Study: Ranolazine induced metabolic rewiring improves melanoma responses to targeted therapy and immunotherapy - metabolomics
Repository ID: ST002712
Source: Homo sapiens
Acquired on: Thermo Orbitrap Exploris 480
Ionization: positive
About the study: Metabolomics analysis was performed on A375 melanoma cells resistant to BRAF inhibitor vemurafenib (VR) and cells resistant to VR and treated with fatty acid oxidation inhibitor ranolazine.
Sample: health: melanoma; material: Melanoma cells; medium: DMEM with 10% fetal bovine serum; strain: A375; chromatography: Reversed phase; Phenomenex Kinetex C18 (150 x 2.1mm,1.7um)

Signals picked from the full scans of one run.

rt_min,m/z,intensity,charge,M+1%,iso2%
2.10,255.159,1.7e5,-,-,-
2.10,692.523,1.2e5,1,45,-
2.10,753.563,1.1e5,-,-,-
2.10,800.553,1.0e5,-,-,-
2.10,764.559,9.7e4,1,68,-
2.10,115.112,9.0e4,-,-,-
2.10,771.577,8.8e4,-,-,-
2.10,367.336,8.6e4,-,-,-
2.10,414.764,7.3e4,-,-,-
2.10,747.609,7.1e4,-,-,-
2.10,778.574,6.9e4,-,-,-
2.10,413.756,6.4e4,-,-,-
2.10,733.594,5.8e4,-,-,-
2.10,82.953,4.9e4,-,-,-
2.10,443.756,4.0e4,-,-,-
2.10,750.544,8.5e5,1,48,-
2.10,780.554,8.4e5,-,-,-
2.10,768.554,6.8e5,1,54,-
2.10,369.352,6.1e5,-,-,-
2.10,272.258,5.4e5,-,-,-
2.10,794.606,4.9e5,-,-,-
2.10,420.764,4.7e5,2,42,-
2.10,773.589,4.4e5,-,-,-
2.10,754.539,4.3e5,-,-,-
2.10,794.570,4.0e5,1,61,24
2.10,812.617,4.0e5,-,-,-
2.10,836.617,4.0e5,-,-,-
2.10,84.621,4.0e5,-,-,-
2.10,811.604,3.7e5,-,-,-
2.10,87.401,3.6e5,-,-,-
2.10,742.539,3.5e5,1,48,-
2.10,745.594,2.9e5,-,-,-
2.10,784.584,2.4e5,-,-,-
2.10,81.619,1.7e5,-,-,-
2.10,387.180,1.6e5,-,-,-
2.10,87.512,1.4e5,-,-,-
2.10,749.531,1.1e5,-,-,-
2.10,351.283,1.0e5,-,-,-
2.10,325.199,1.0e5,-,-,-
2.10,378.243,9.6e4,-,-,-
2.10,285.206,9.5e4,-,-,-
2.10,764.523,9.1e4,-,-,-
2.10,401.160,8.8e4,-,-,-
2.10,430.748,8.8e4,-,-,-
2.10,84.733,8.5e4,-,-,-
2.10,777.562,8.5e4,-,-,-
2.10,115.964,8.0e4,-,-,-
2.10,379.725,7.6e4,-,-,-
2.10,412.242,7.4e4,-,-,-
2.10,279.232,7.1e4,-,-,-
2.10,702.507,6.8e4,-,-,-
2.10,544.339,6.7e4,-,-,-
2.10,157.122,5.7e4,-,-,-
2.10,81.171,5.7e4,-,-,-
2.10,95.086,5.5e4,-,-,-
2.10,493.377,5.5e4,-,-,-
2.10,154.967,5.1e4,-,-,-
2.10,142.123,4.9e4,-,-,-
2.10,190.148,4.8e4,-,-,-
2.10,839.634,4.7e4,-,-,-
2.10,174.953,4.7e4,-,-,-
2.11,100.112,2.8e5,-,-,-
2.11,418.186,2.1e5,-,-,-
2.11,111.522,2.1e5,-,-,-
2.11,690.507,1.5e5,1,46,-
2.11,177.164,1.4e5,-,-,-
2.11,270.316,1.3e5,-,-,-
2.11,788.546,1.0e5,-,-,-
2.11,109.524,8.5e4,-,-,-
2.11,417.740,6.9e4,-,-,-
2.11,700.528,6.2e4,-,-,-
2.11,259.154,5.9e4,-,-,-
2.11,227.128,5.5e4,-,-,-
2.11,207.159,4.2e4,-,-,-
2.11,279.093,4.4e5,1,27,-
2.11,385.167,1.7e5,-,-,-
2.11,195.174,1.2e5,-,-,-
2.11,796.621,1.0e5,-,-,-
2.11,139.112,7.0e4,-,-,-
2.11,187.126,6.8e4,-,-,-
2.11,141.995,4.3e4,-,-,-
2.11,313.237,6.5e5,1,22,-
2.11,87.092,5.3e5,-,-,-
2.11,126.103,4.4e5,-,-,-
2.11,103.087,2.8e5,-,-,-
2.11,213.600,2.4e5,-,-,-
2.11,112.087,2.3e5,-,-,-
2.11,87.055,1.9e5,-,-,-
2.11,400.748,8.2e4,-,-,-
2.11,277.216,7.5e4,-,-,-
2.11,348.274,7.2e4,-,-,-
2.11,84.063,7.0e4,-,-,-
2.11,726.543,5.7e4,-,-,-
2.11,151.075,5.4e4,-,-,-
2.11,167.107,5.2e4,-,-,-
2.11,141.066,4.9e4,-,-,-
2.12,192.138,2.7e5,-,-,-
2.12,283.190,7.6e4,-,-,-
2.12,239.164,7.5e4,-,-,-
2.12,237.149,7.1e4,-,-,-
2.12,285.298,5.9e4,-,-,-
2.12,175.131,5.2e4,-,-,-
2.12,739.511,4.8e4,-,-,-
2.12,408.257,4.3e5,1,10,-
2.12,197.154,6.2e4,-,-,-
2.12,484.385,5.8e4,-,-,-
2.12,372.311,5.1e4,-,-,-
2.12,104.071,4.8e4,-,-,-
2.12,386.732,4.0e4,-,-,-
2.13,522.356,4.4e5,-,-,-
2.13,118.528,3.4e5,-,-,-
2.13,787.545,1.2e5,-,-,-
2.13,418.280,9.7e4,-,-,-
2.13,241.180,7.3e4,-,-,-
2.13,383.243,7.2e4,-,-,-
2.13,181.122,6.7e4,-,-,-
2.13,602.273,4.8e4,-,-,-
2.13,798.539,4.7e4,-,-,-
2.13,274.201,4.7e4,-,-,-
2.13,132.066,5.4e4,-,-,-
2.14,293.232,9.3e4,-,-,-
2.14,225.149,7.4e4,-,-,-
2.14,155.993,7.1e4,-,-,-
2.14,572.437,6.2e4,-,-,-
2.14,131.035,5.1e4,-,-,-
2.14,797.625,4.3e4,-,-,-
2.14,385.748,4.2e4,-,-,-
2.14,198.185,5.8e5,1,11,-
2.14,327.008,5.7e5,-,-,-
2.14,329.005,5.3e5,-,-,-
2.14,311.185,2.7e5,-,-,-
2.14,331.002,2.0e5,-,-,-
2.14,171.138,1.5e5,-,-,-
2.14,277.201,1.4e5,-,-,-
2.15,299.183,2.2e5,-,-,-
2.15,370.355,1.8e5,-,-,-
2.15,294.228,1.6e5,-,-,-
2.15,500.277,1.2e5,-,-,-
2.15,242.211,1.2e5,-,-,-
2.15,384.322,1.0e5,-,-,-
2.15,550.350,9.1e4,-,-,-
2.15,253.180,7.9e4,-,-,-
2.15,428.771,7.6e4,-,-,-
2.15,102.092,7.5e4,-,-,-
2.15,316.321,6.1e4,-,-,-
2.15,267.196,5.9e4,-,-,-
2.15,225.196,5.6e4,-,-,-
2.15,760.621,4.9e4,-,-,-
2.15,432.764,4.0e4,-,-,-
2.15,128.118,7.9e5,-,-,-
2.15,111.092,6.8e5,-,-,-
2.15,99.092,2.1e5,-,-,-
2.15,100.039,1.6e5,-,-,-
2.15,129.066,1.1e5,-,-,-
2.15,127.087,1.1e5,-,-,-
2.15,117.066,1.1e5,-,-,-
2.15,142.097,7.2e4,-,-,-
2.15,121.064,6.7e4,-,-,-
2.15,417.740,6.0e4,-,-,-
2.15,254.211,5.3e4,-,-,-
2.16,126.103,6.9e5,-,-,-
2.16,101.071,5.6e5,-,-,-
2.16,88.076,3.3e5,-,-,-
2.16,339.214,7.1e4,-,-,-
2.16,86.060,7.0e4,-,-,-
2.16,343.266,7.0e4,-,-,-
2.16,114.091,4.1e4,-,-,-
2.16,74.060,4.9e5,-,-,-
2.16,394.142,2.2e5,-,-,-
2.16,115.050,2.0e5,-,-,-
2.16,377.115,1.2e5,-,-,-
2.16,129.102,6.2e4,-,-,-
2.16,89.071,4.8e4,-,-,-
2.16,188.000,4.7e4,-,-,-
2.16,156.113,4.4e4,-,-,-
2.16,358.165,5.0e5,1,24,-
2.16,466.329,2.7e5,1,26,-
2.16,420.181,2.1e5,-,-,-
2.16,149.023,1.6e5,-,-,-
2.16,177.055,1.3e5,-,-,-
2.16,384.181,9.3e4,-,-,-
2.16,223.097,9.0e4,-,-,-
2.16,183.988,8.5e4,-,-,-
2.16,772.078,8.2e4,-,-,-
2.16,177.127,7.9e4,-,-,-
2.16,578.273,7.2e4,-,-,-
2.16,112.519,5.9e4,-,-,-
2.16,528.411,5.7e4,-,-,-
2.16,130.098,5.5e4,-,-,-
2.16,141.066,5.4e4,-,-,-
2.16,400.242,5.0e4,-,-,-
2.16,610.184,4.9e4,-,-,-
2.16,389.727,4.1e4,-,-,-
2.17,295.190,2.8e5,1,25,-
2.17,249.206,2.3e5,-,-,-
2.17,255.195,2.1e5,-,-,-
2.17,271.188,1.7e5,-,-,-
2.17,151.112,1.4e5,-,-,-
2.17,227.201,9.5e4,-,-,-
2.17,237.185,7.4e4,-,-,-
